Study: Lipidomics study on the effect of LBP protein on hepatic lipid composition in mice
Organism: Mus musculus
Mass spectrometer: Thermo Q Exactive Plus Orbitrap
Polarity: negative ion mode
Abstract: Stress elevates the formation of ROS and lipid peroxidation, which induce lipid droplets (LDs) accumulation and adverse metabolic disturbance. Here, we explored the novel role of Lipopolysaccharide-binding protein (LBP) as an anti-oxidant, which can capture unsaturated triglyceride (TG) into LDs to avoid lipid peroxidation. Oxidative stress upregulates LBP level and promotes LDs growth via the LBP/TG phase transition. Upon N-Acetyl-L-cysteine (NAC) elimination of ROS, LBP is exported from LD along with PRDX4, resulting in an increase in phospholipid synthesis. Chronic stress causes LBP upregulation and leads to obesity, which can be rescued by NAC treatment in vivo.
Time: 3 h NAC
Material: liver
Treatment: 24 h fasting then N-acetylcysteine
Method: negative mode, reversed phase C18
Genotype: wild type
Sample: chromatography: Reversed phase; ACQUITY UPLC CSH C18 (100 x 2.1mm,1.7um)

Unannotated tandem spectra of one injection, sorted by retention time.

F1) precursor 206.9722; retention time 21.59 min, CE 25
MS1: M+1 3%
Mass	Int. [%]
118.9919	11
121.0283	5
162.9820	100
163.0033	4
163.0389	4
163.1115	4
206.9724	49

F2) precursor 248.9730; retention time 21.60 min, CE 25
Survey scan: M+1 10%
Mass	Int. [%]
112.9847	4
154.9735	1
180.9114	1
248.9728	100

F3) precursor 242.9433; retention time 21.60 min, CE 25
Mass	Int. [%]
146.9600	25
174.9552	100

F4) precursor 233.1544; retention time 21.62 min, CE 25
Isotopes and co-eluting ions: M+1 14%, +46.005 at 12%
Mass	Int. [%]
88.1018	2
97.0646	4
100.9246	2
116.9197	4
145.0243	2
159.0653	8
164.9264	4
187.9325	3
188.9419	5
233.1541	100

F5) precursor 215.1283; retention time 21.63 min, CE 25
Mass	Int. [%]
214.9604	1
214.9698	1
215.0091	100
215.0478	1
215.0587	1
215.1275	1

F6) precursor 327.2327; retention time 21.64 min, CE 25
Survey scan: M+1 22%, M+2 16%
Mass	Int. [%]
75.0071	62
141.9652	60
283.2453	100

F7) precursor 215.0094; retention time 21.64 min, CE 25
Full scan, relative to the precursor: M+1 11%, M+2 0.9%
Mass	Int. [%]
214.9602	1
215.0092	100
215.0480	1
215.0583	1
215.1281	1

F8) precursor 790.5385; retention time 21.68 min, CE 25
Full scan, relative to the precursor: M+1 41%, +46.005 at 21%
Mass	Int. [%]
110.9454	47
255.2319	45
259.0027	31
283.2672	47
301.2147	50
327.2326	100
487.5453	43
790.5294	62

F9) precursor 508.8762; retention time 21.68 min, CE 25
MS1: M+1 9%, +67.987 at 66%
Mass	Int. [%]
136.8406	9
143.8632	9
174.9550	36
197.2347	9
301.2264	16
304.9142	100

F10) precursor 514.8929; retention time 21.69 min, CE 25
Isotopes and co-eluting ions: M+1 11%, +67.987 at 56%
Mass	Int. [%]
174.9551	100
242.9444	58
301.2153	24
494.3081	22

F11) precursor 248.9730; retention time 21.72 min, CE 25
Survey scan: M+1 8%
Mass	Int. [%]
112.9846	4
154.9726	1
180.9120	1
248.9729	100

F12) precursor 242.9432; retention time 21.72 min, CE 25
Mass	Int. [%]
146.9602	24
174.9553	100
225.1485	4

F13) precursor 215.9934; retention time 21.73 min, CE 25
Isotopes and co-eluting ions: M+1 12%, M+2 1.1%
Mass	Int. [%]
144.0077	2
157.8625	1
215.9933	100

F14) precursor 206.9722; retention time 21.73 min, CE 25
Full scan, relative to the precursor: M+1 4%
Mass	Int. [%]
118.9920	13
121.0283	3
162.9820	100
163.0038	4
163.1121	6
206.9721	49

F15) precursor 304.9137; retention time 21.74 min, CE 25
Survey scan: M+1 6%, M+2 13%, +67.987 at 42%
Mass	Int. [%]
146.9603	21
174.9553	100
301.2084	6
304.9132	4

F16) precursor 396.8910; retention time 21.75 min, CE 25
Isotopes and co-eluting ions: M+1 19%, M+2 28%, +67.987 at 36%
Mass	Int. [%]
168.0507	36
192.9278	38
301.2299	100
361.4302	36

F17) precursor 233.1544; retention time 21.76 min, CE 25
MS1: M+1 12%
Mass	Int. [%]
97.0649	4
100.9250	4
115.9195	3
116.9198	7
117.9278	3
159.0655	9
164.9275	3
176.9415	4
188.9422	9
233.1543	100

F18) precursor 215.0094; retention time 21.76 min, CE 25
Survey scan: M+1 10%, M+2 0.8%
Mass	Int. [%]
214.9597	1
215.0091	100
215.0479	1
215.1274	1

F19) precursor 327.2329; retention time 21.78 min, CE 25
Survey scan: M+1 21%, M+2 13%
Mass	Int. [%]
77.6976	67
110.9524	87
195.3977	71
225.3665	82
283.2433	100

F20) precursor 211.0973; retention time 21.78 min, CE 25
Mass	Int. [%]
166.9591	30
167.0718	29
167.1072	54
167.1431	59
182.9547	46
211.0966	100

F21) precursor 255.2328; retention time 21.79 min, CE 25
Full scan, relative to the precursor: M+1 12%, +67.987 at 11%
Mass	Int. [%]
186.9283	3
255.2322	100

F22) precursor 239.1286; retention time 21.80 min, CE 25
Mass	Int. [%]
85.9583	30
102.9560	30
110.9438	32
174.0250	29
195.1383	100
226.8445	68
239.1295	53

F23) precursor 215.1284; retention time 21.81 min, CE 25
Mass	Int. [%]
214.9604	1
214.9700	1
215.0092	100
215.0480	1
215.0586	1
215.1279	1

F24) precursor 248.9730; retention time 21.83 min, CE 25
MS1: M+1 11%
Mass	Int. [%]
112.9845	4
154.9721	1
180.9111	1
248.9729	100

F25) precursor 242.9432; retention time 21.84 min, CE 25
Mass	Int. [%]
146.9604	24
174.9553	100
225.1501	4

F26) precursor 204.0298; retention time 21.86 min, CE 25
Mass	Int. [%]
75.9297	23
90.0412	29
142.8377	25
178.0502	43
204.0307	100

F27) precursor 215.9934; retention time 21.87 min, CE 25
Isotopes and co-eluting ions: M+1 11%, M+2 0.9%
Mass	Int. [%]
125.8725	1
144.0082	2
157.8628	1
215.9933	100

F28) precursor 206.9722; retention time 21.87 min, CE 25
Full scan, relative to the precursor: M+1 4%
Mass	Int. [%]
118.9920	17
121.0284	5
162.9820	100
163.0036	5
163.0755	5
163.1126	3
206.9724	55

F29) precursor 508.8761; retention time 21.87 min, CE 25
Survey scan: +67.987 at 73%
Mass	Int. [%]
114.0515	7
144.9157	8
174.9555	36
301.2108	13
304.9141	100

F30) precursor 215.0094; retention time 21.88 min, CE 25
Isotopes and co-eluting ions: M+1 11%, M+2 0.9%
Mass	Int. [%]
214.9600	1
215.0093	100
215.0479	1
215.1276	1

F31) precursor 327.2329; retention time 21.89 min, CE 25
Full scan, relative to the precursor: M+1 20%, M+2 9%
Mass	Int. [%]
77.0272	34
134.1040	35
168.0521	42
193.8693	37
283.2427	100
301.2111	81

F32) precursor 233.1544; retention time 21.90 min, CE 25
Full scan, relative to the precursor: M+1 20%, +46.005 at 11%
Mass	Int. [%]
97.0643	4
99.9248	2
100.9248	3
116.9199	4
159.0652	9
164.9260	4
188.9426	5
193.8003	2
209.0802	3
233.1542	100

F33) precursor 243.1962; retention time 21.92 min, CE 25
Mass	Int. [%]
146.9601	25
174.9553	100
225.1493	6
226.8408	8
243.1978	18

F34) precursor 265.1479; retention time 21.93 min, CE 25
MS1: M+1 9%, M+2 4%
Mass	Int. [%]
96.9589	6
265.1477	100

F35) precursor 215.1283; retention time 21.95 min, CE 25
Mass	Int. [%]
214.9602	1
214.9702	1
215.0093	100
215.0481	1
215.0577	1
215.1277	1

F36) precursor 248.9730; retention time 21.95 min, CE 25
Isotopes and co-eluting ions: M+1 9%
Mass	Int. [%]
112.9846	4
154.9725	1
248.9728	100

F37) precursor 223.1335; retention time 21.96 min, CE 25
Mass	Int. [%]
146.8980	16
152.1442	14
161.8842	25
162.8923	30
178.8230	17
179.0706	26
179.1074	33
181.1234	19
190.8882	26
223.1339	100

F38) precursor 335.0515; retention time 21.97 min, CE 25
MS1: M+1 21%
Mass	Int. [%]
95.2436	24
147.2950	22
186.8673	20
230.3168	33
250.3436	24
265.0471	92
335.0482	100

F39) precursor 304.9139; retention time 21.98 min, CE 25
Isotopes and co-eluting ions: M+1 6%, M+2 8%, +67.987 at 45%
Mass	Int. [%]
146.9599	14
174.9552	100
301.2049	5
301.2428	5
304.9146	4

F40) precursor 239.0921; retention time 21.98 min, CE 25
Mass	Int. [%]
102.8686	33
102.9557	33
102.9663	28
110.9470	27
195.1381	68
239.0922	100

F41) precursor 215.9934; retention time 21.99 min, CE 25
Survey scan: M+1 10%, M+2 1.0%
Mass	Int. [%]
125.8722	1
144.0078	3
157.8627	1
215.9930	100

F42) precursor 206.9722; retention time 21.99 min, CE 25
Mass	Int. [%]
118.9921	16
121.0280	4
162.9820	100
163.0756	4
206.9726	50

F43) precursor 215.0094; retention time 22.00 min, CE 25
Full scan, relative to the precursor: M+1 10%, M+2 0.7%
Mass	Int. [%]
215.0092	100
215.0586	1
215.1276	1

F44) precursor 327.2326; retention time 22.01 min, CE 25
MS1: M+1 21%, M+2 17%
Mass	Int. [%]
75.0070	31
89.9456	29
237.9980	28
283.2436	59
301.2119	84
302.3228	26
327.2280	100

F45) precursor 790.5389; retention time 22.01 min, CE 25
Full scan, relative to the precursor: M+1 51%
Mass	Int. [%]
301.2290	62
327.2325	100
367.0769	30
790.5336	53

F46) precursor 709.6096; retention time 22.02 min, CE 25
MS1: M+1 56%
Mass	Int. [%]
168.0672	31
265.1073	31
301.2289	100
332.2143	31
680.6611	34

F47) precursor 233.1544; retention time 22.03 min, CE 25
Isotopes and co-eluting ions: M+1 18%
Mass	Int. [%]
77.9653	2
97.0646	4
110.9477	2
115.9198	2
159.0655	9
164.9262	4
176.9411	4
188.9421	6
189.0928	3
233.1544	100

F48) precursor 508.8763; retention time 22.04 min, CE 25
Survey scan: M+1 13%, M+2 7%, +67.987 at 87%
Mass	Int. [%]
110.9470	7
133.0712	7
174.9551	27
301.2312	9
304.9140	100
347.9758	7

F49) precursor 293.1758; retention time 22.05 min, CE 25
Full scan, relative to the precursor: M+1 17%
Mass	Int. [%]
110.9501	7
193.1600	17
211.9778	7
220.1464	22
221.1536	72
225.0803	6
236.1048	100
249.1844	7
293.1774	58

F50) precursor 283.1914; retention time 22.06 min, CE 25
Mass	Int. [%]
221.1916	13
239.2007	16
265.1808	23
274.8187	10
283.1935	100

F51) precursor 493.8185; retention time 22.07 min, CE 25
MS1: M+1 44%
Mass	Int. [%]
147.5633	72
173.6044	80
206.3531	78
218.8481	79
300.3367	78
401.8081	100

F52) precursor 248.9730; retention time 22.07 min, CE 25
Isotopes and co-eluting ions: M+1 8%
Mass	Int. [%]
112.9846	3
154.9728	1
180.9114	1
248.9728	100

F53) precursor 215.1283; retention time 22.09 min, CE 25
Mass	Int. [%]
214.9609	1
215.0092	100
215.0481	1
215.0582	1
215.1274	1

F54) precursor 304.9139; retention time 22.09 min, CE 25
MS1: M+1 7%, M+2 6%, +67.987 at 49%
Mass	Int. [%]
146.9599	16
174.9552	100
301.2377	4

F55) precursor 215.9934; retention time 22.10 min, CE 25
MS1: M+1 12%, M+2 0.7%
Mass	Int. [%]
144.0080	2
157.8622	1
215.9934	100

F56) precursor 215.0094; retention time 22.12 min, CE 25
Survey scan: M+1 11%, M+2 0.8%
Mass	Int. [%]
214.9604	1
214.9702	1
215.0092	100
215.0480	1
215.0584	1
215.1275	1

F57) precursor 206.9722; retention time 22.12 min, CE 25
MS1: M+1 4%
Mass	Int. [%]
118.9921	15
121.0286	3
162.9821	100
163.1124	4
206.9724	43

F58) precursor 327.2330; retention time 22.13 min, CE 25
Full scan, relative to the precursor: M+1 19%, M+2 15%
Mass	Int. [%]
159.8524	33
166.0317	37
283.2422	96
286.7482	35
299.9660	32
301.2061	100

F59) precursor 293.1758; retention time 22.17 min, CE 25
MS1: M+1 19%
Mass	Int. [%]
163.8649	7
175.9829	7
193.1601	8
220.1466	21
221.1542	75
236.1052	100
249.1860	8
293.1777	69

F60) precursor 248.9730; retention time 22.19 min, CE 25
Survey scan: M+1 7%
Mass	Int. [%]
112.9843	3
154.9729	1
248.9728	100

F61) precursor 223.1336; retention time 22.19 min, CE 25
Mass	Int. [%]
146.8978	24
161.8851	49
162.8931	60
162.9079	19
176.9776	17
179.0719	21
179.1077	48
190.8878	50
223.1332	100

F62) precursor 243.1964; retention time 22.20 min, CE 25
Mass	Int. [%]
79.9231	3
110.0237	7
146.9602	31
174.9553	100
200.0573	4
225.1485	7
243.1973	22

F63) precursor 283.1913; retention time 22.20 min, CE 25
Mass	Int. [%]
83.0545	9
137.9288	9
155.1158	8
239.2020	13
265.1838	12
283.1931	100

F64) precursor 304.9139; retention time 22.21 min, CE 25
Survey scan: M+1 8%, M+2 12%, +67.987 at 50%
Mass	Int. [%]
146.9604	16
174.9553	100
301.2308	6
304.9125	4

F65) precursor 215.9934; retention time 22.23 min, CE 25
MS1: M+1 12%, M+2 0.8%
Mass	Int. [%]
144.0082	2
157.8619	1
215.9930	100

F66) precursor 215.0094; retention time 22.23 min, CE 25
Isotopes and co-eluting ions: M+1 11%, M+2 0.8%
Mass	Int. [%]
214.9705	1
215.0093	100
215.0484	1
215.0587	1
215.1272	1

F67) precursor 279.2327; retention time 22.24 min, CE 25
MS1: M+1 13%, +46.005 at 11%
Mass	Int. [%]
223.8424	3
279.2327	100

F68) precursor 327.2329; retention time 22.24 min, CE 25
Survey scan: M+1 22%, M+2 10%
Mass	Int. [%]
75.0078	67
281.2516	46
283.2420	42
301.2371	100

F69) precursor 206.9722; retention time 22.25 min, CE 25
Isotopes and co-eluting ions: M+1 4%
Mass	Int. [%]
110.9480	3
118.9920	18
121.0286	5
162.9820	100
163.0753	3
163.1118	4
206.9724	49

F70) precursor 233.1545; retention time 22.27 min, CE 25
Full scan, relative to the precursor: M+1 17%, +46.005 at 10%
Mass	Int. [%]
81.0164	2
97.0650	3
100.9248	5
116.9200	3
159.0653	9
164.9262	4
188.9420	4
219.0007	2
233.1542	100

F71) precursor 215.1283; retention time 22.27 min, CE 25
Mass	Int. [%]
214.9610	1
214.9703	1
215.0092	100
215.0479	1
215.0588	1
215.1273	1

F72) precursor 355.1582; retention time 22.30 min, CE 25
Mass	Int. [%]
116.9268	26
168.0505	21
175.1138	21
215.1895	18
229.2273	29
301.2199	28
355.1569	100

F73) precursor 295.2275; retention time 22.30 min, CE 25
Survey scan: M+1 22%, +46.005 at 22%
Mass	Int. [%]
95.8611	6
115.0091	5
115.9199	10
158.9640	6
158.9766	29
164.9267	10
295.2270	100

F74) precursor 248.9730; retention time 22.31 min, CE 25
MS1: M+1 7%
Mass	Int. [%]
112.9845	3
154.9733	1
248.9728	100

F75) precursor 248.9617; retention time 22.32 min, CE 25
Mass	Int. [%]
112.9846	100
154.9729	32

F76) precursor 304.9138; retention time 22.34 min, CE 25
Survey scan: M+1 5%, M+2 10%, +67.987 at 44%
Mass	Int. [%]
146.9598	15
174.9553	100
301.2231	6
304.9143	4

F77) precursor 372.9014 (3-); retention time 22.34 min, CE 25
Mass	Int. [%]
87.5728	11
110.9460	13
168.0599	12
174.9559	78
229.7449	25
242.8691	11
304.9128	100

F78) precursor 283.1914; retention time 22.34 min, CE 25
Mass	Int. [%]
110.9397	10
190.8039	14
228.0942	30
265.1816	18
283.1938	100

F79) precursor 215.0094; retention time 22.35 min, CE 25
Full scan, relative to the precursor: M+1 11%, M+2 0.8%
Mass	Int. [%]
214.9598	1
215.0092	100
215.0484	1
215.0573	1
215.1276	1

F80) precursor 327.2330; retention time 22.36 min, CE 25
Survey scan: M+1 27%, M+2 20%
Mass	Int. [%]
75.0076	69
147.0977	54
240.0137	50
283.2441	100

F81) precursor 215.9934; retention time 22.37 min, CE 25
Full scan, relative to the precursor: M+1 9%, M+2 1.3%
Mass	Int. [%]
144.0086	2
157.8622	1
215.9932	100

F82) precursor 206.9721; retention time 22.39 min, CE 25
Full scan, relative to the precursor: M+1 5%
Mass	Int. [%]
118.9919	11
121.0285	4
162.9820	100
163.0757	3
163.1121	5
206.9723	50

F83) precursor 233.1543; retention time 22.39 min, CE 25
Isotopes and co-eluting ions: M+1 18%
Mass	Int. [%]
97.0647	5
100.9243	4
110.9412	3
116.9198	4
117.9278	3
159.0651	11
164.9268	7
176.9423	3
188.9414	7
233.1541	100

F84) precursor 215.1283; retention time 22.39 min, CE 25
Mass	Int. [%]
214.9600	1
215.0092	100
215.0482	1
215.0580	1
215.1273	1

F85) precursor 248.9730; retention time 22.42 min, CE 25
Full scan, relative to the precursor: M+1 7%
Mass	Int. [%]
112.9845	3
154.9730	1
180.9117	1
248.9729	100

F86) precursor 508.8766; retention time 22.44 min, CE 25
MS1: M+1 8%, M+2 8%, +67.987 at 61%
Mass	Int. [%]
76.8874	6
125.8902	6
174.9555	28
301.2289	8
304.9137	100
335.3537	7

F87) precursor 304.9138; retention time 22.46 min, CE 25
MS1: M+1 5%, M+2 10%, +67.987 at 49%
Mass	Int. [%]
146.9604	16
174.9552	100
304.9149	4

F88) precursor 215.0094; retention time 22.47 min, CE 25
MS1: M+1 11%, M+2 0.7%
Mass	Int. [%]
214.9600	1
215.0092	100
215.0480	1
215.0578	1
215.1276	1

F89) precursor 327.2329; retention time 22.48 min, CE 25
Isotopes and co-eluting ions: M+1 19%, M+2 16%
Mass	Int. [%]
75.0076	98
110.9469	100
127.8740	72
141.9347	71
162.1299	75
168.0594	79
202.0231	76
283.2406	85

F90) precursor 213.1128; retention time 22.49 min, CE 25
Mass	Int. [%]
110.9411	11
114.0331	9
118.9235	24
142.1693	9
151.1122	11
168.0526	10
169.0860	20
169.1227	42
197.9913	16
213.1125	100

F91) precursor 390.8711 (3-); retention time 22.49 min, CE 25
Mass	Int. [%]
174.9567	36
202.9275	49
226.6609	100
255.2331	92
301.2006	38
301.2355	72
319.1674	39
341.7586	40
362.8767	41
1112.3086	41

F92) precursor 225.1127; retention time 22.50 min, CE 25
Mass	Int. [%]
181.1217	20
225.1133	100

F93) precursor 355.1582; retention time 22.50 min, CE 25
Mass	Int. [%]
78.1014	14
116.9271	18
218.2099	14
228.8420	22
244.7345	17
301.2303	30
355.1581	100

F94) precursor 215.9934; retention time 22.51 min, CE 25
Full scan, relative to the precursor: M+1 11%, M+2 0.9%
Mass	Int. [%]
125.8726	1
144.0081	2
157.8627	1
215.9934	100

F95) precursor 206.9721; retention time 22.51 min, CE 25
Mass	Int. [%]
118.9923	14
121.0288	5
162.8925	3
162.9821	100
163.1122	5
206.9723	52

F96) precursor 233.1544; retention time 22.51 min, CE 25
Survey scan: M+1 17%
Mass	Int. [%]
97.0647	3
117.9278	2
144.9062	2
145.9225	3
159.0657	11
164.9262	4
176.9420	3
188.9427	6
230.0907	3
233.1543	100

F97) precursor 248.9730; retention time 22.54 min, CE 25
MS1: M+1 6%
Mass	Int. [%]
112.9846	3
154.9727	1
180.9112	1
248.9728	100

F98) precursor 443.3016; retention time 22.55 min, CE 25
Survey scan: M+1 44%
Mass	Int. [%]
113.0237	100
144.9121	52
230.7550	51
269.9359	47
301.2049	58
420.3882	51

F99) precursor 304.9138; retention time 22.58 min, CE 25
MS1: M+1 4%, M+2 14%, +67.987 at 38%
Mass	Int. [%]
146.9605	18
174.9554	100
301.2124	3
304.9120	4

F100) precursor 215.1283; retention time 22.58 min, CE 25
Mass	Int. [%]
214.9610	1
214.9703	1
215.0093	100
215.0480	1
215.0587	1
215.1276	1

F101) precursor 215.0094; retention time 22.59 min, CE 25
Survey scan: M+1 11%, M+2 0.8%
Mass	Int. [%]
214.9597	1
215.0092	100
215.0482	1
215.0576	1
215.1277	1

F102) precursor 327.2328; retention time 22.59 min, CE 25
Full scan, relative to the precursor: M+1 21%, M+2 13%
Mass	Int. [%]
78.1002	71
243.8504	65
301.2108	100
301.2469	77

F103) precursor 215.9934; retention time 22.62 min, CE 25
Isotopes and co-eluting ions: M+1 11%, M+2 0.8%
Mass	Int. [%]
125.8721	1
144.0083	2
157.8624	1
215.9931	100

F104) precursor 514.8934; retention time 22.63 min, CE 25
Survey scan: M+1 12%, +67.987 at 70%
Mass	Int. [%]
110.9396	15
137.1828	12
168.0484	15
174.9554	100
242.9426	69
350.4292	16
473.1408	14

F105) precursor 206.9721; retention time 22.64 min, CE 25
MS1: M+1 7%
Mass	Int. [%]
118.9920	17
121.0287	4
162.9820	100
163.0035	4
163.0397	3
163.0767	5
163.1119	6
206.9722	49

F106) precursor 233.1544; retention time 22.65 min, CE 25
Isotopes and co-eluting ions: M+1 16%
Mass	Int. [%]
97.0649	4
97.1112	2
100.9248	3
105.1407	2
159.0652	10
164.9267	6
188.9418	4
220.8939	3
229.1240	3
233.1543	100

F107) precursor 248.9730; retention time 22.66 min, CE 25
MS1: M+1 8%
Mass	Int. [%]
112.9847	3
154.9728	1
248.9728	100

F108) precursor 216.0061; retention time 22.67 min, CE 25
Mass	Int. [%]
125.8718	37
144.0078	100
157.8621	44

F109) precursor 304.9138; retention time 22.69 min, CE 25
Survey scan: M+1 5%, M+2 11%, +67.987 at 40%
Mass	Int. [%]
146.9602	17
174.9552	100
301.2102	5
304.9152	4

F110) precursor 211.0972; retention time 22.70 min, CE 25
Mass	Int. [%]
123.0813	26
139.8960	24
166.9589	35
167.0709	25
167.1072	44
167.1437	34
182.9541	51
211.0973	100

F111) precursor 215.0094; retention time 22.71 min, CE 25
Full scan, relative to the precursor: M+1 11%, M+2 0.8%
Mass	Int. [%]
214.9595	1
215.0092	100
215.0482	1
215.0574	1
215.1271	1

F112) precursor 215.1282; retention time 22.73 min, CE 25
Mass	Int. [%]
214.9611	1
214.9704	1
215.0093	100
215.0483	1
215.0587	1
215.1275	1

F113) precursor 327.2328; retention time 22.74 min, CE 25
Mass	Int. [%]
75.9751	31
110.9915	33
146.9375	38
155.9095	31
283.2423	50
294.9118	31
301.2207	100
313.9825	34

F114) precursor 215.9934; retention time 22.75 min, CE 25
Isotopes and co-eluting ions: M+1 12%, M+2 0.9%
Mass	Int. [%]
125.8727	3
144.0082	2
157.8621	3
171.9693	1
215.9932	100

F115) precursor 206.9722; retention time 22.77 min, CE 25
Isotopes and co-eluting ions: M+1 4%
Mass	Int. [%]
118.9921	15
162.9819	100
163.0754	3
163.1117	4
206.9724	52

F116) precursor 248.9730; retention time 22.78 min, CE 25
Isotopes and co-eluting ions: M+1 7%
Mass	Int. [%]
112.9847	4
154.9731	1
180.9112	1
248.9727	100

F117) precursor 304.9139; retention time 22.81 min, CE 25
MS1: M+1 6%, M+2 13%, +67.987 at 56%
Mass	Int. [%]
146.9604	15
174.9553	100
301.2240	6
304.9137	4

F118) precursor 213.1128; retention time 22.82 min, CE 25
Mass	Int. [%]
110.9382	11
118.9238	21
151.1116	27
169.0864	19
169.1224	37
195.1012	14
197.9907	17
213.1129	100
